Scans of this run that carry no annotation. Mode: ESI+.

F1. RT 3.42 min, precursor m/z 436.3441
71.087:2 113.134:3 149.022:50 167.034:9 235.059:2 261.047:2 261.149:2 261.161:2 279.159:9 279.187:1 377.113:1 377.129:2 391.284:55 418.379:3 419.322:2 419.364:5 419.377:4 436.343:100

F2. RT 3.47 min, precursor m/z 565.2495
215.142:4 223.050:5 241.191:1 271.224:1 279.112:9 413.289:4 425.329:5 453.118:6 453.139:8 504.832:1 509.155:3 509.184:15 509.202:6 529.883:2 565.249:100

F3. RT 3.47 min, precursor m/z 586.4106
119.085:13 135.078:4 145.105:2 155.183:2 273.263:5 279.227:4 289.236:2 289.251:2 317.267:3 435.316:8 487.458:3 523.486:2 533.511:5 568.480:2 569.386:100 569.481:4 569.508:2 584.546:2

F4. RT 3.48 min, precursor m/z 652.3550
88.112:28 261.101:3 261.121:4 550.187:4 567.330:1 596.296:1 635.390:3 652.347:100

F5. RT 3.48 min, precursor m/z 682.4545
119.084:5 133.061:12 184.075:4 237.159:8 261.125:9 397.206:7 429.229:4 531.274:20 531.293:17 622.206:10 622.354:5 622.464:10 637.320:14 637.365:7 665.315:14 665.356:41 673.967:7 682.457:100

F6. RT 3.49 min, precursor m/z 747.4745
177.091:6 276.094:13 382.136:11 400.159:10 438.199:18 456.221:3 506.195:29 544.234:4 548.315:3 562.258:39 600.307:11 600.341:3 618.315:97 674.365:25 674.396:24 730.434:14 730.459:11 747.479:100

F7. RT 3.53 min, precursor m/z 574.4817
149.022:27 161.134:1 205.085:20 209.154:1 277.216:15 279.159:61 279.231:14 296.193:1 373.309:1 455.348:1 460.354:1 473.360:4 515.318:1 521.433:5 539.447:10 556.443:4 557.458:65 574.475:100

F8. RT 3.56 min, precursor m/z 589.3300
59.063:10 587.452:1 589.327:100

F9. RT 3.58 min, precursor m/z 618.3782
88.112:13 337.235:2 338.244:2 340.258:1 441.325:2 455.340:1 477.359:1 531.274:2 558.172:1 558.336:1 559.150:1 559.181:1 562.266:1 583.439:1 601.406:1 601.484:1 601.515:1 618.380:100

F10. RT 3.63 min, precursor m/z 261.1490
98.975:100 99.978:43 139.998:14 140.003:19 141.005:15 158.999:29 159.033:29 160.002:60 160.035:22 201.020:16 201.053:4 201.067:4

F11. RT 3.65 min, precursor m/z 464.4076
74.097:46 137.093:3 149.025:2 165.090:100 179.103:3 223.167:2 341.013:3 343.016:3 382.294:2 382.311:3 429.097:12 429.374:81 431.090:2 447.089:3 447.120:5 447.284:17 447.350:3 447.380:4

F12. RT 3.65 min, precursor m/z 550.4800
193.983:4 204.984:3 217.197:4 251.198:4 265.222:5 265.979:3 318.111:7 378.164:4 453.367:4 489.241:6 490.260:23 490.327:3 497.439:17 515.441:27 532.429:4 533.288:6 533.459:100 550.483:69

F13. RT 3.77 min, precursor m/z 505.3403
59.063:59 115.088:12 120.085:7 149.019:5 337.221:16 391.290:9 392.290:17 408.333:13 429.361:32 443.013:14 445.261:9 446.399:9 447.384:100 469.403:28 487.362:29 488.291:10 488.362:10 496.875:5

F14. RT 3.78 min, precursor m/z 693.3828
59.062:3 301.137:3 302.145:4 303.147:2 413.264:5 414.270:12 415.273:11 633.186:1 633.327:1 633.453:1 693.377:100

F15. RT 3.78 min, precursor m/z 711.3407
59.062:6 177.162:2 266.970:8 266.983:9 321.206:2 413.255:1 413.270:5 414.250:1 433.373:10 538.023:1 626.290:1 626.415:4 651.329:6 651.362:4 651.382:1 651.414:16 667.444:3 711.337:100

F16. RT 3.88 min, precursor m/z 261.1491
59.065:2 98.976:100 99.978:28 107.091:10 140.000:24 141.005:19 158.990:3 159.003:12 159.028:20 159.996:32 160.038:15 200.923:13 201.097:13

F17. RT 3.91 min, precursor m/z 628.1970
73.047:2 147.067:1 149.044:2 207.030:4 223.063:23 241.075:3 266.998:15 281.053:15 297.083:8 341.018:16 355.071:83 371.101:100 389.118:3 429.090:15 445.121:28 593.155:9 611.169:7 628.197:86

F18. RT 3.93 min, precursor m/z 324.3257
86.097:2 121.028:1 149.022:21 205.086:10 279.092:1 279.160:18 307.185:1 307.212:1 324.327:100

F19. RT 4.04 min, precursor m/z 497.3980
59.062:24 184.073:3 185.078:2 377.128:6 377.201:3 410.211:2 413.274:2 414.266:2 415.269:13 444.388:2 453.258:4 453.277:2 461.389:3 479.320:2 479.348:2 480.398:2 480.415:3 497.397:100

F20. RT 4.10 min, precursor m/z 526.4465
59.062:1 88.112:16 102.130:1 184.070:1 327.196:1 375.253:2 413.267:14 473.388:1 473.433:10 491.349:3 491.408:1 491.447:12 508.383:1 508.408:1 509.388:1 509.411:3 509.455:6 526.444:100

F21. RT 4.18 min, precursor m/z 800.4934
59.062:3 149.022:7 150.024:3 167.034:2 184.072:3 261.150:2 279.159:2 280.160:2 391.284:18 392.289:33 393.290:18 409.322:3 410.332:2 413.267:2 414.264:2 725.515:1 782.576:4 800.498:100

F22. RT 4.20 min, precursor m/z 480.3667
88.113:100 89.116:45 90.118:5 153.054:6 167.991:13 171.122:4 266.178:4 307.233:6 313.251:6 321.235:6 364.293:4 420.355:19 445.369:4 462.256:4 462.380:16 462.411:6 463.390:5 463.412:8

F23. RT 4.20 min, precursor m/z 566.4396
88.112:6 133.093:1 135.116:1 147.118:3 149.131:1 161.129:2 175.154:1 189.160:1 233.221:2 243.205:2 247.257:1 259.255:2 369.352:100 531.446:4 548.384:12 549.424:1 549.448:1 549.476:3

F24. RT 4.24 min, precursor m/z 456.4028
88.116:5 141.126:6 155.140:6 179.169:8 263.238:15 281.246:73 299.262:26 389.343:7 396.305:7 407.351:6 414.268:15 414.291:7 415.273:100 421.355:9 421.402:9 439.376:61 439.416:7 456.409:34

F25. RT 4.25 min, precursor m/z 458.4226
88.112:100 209.122:9 283.251:7 286.170:9 291.231:7 315.181:11 391.357:5 398.298:25 398.314:6 409.344:9 417.263:7 423.266:17 423.362:5 423.387:28 423.424:7 441.313:15 441.344:10 441.388:25

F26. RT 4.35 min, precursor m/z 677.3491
59.062:7 287.140:1 319.194:2 558.157:2 579.541:2 615.205:1 616.180:3 616.203:2 617.182:70 617.244:2 617.383:2 617.412:4 617.443:10 619.401:2 619.432:1 641.463:2 675.182:1 677.350:100

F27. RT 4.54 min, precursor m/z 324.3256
86.096:1 149.022:16 205.086:7 263.982:1 264.275:1 279.088:2 279.159:12 289.172:1 289.205:1 307.198:1 324.325:100

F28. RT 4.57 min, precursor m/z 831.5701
184.074:1 219.174:9 231.174:14 413.268:14 441.295:17 460.152:2 516.211:2 553.252:1 572.284:3 572.528:2 628.333:2 734.577:2 771.379:2 771.482:2 796.514:2 796.555:2 813.573:1 831.568:100

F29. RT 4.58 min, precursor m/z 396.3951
58.895:3 59.063:95 60.076:2 109.103:2 118.048:2 118.086:3 118.124:2 295.200:1 306.314:2 336.241:3 338.329:1 338.347:8 361.354:2 378.359:5 379.282:5 379.343:2 379.356:3 396.394:100

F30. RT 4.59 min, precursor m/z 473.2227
57.072:1 117.009:2 129.009:1 147.020:15 147.116:4 159.020:2 165.031:7 210.992:5 215.082:2 225.068:2 229.003:7 287.022:1 305.034:7 361.097:18 387.152:2 415.836:1 417.159:100 473.222:46

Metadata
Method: positive mode QTOF
Run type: pooled QC
Title: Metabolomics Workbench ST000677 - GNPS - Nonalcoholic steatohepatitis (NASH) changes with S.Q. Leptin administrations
